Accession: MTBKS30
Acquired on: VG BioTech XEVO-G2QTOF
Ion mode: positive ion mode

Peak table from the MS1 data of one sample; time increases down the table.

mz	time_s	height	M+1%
167.105	196	1.4e2	-
441.098	196	1.3e2	-
199.988	196	1.3e2	-
127.072	196	1.7e2	-
279.133	196	1.5e2	-
154.991	196	1.9e2	-
456.077	196	1.7e2	-
171.096	196	1.4e2	-
355.096	196	1.3e2	-
295.108	196	1.3e2	-
758.229	197	1.9e2	-
410.178	197	1.7e2	-
89.507	197	1.5e2	-
141.956	197	1.4e2	-
316.120	197	1.3e2	-
950.258	197	1.5e2	-
171.990	197	1.2e2	-
140.068	197	1.7e2	-
195.070	197	1.7e2	-
420.173	197	1.3e2	-
164.041	197	1.2e2	-
127.075	198	2.6e2	-
125.094	198	1.6e2	-
209.115	198	1.1e2	-
949.255	198	3.3e2	-
371.223	198	1.2e2	-
171.994	198	3.0e2	-
757.230	198	3.0e2	-
153.129	198	1.2e2	-
186.956	198	3.6e2	-
302.122	198	2.3e2	-
165.087	198	1.3e2	-
147.115	198	1.1e2	-
202.951	198	3.0e2	-
112.018	198	2.4e2	-
175.086	198	2.2e2	-
293.113	198	2.1e2	-
206.080	198	1.7e2	-
111.985	198	1.1e2	-
202.955	199	1.7e2	-
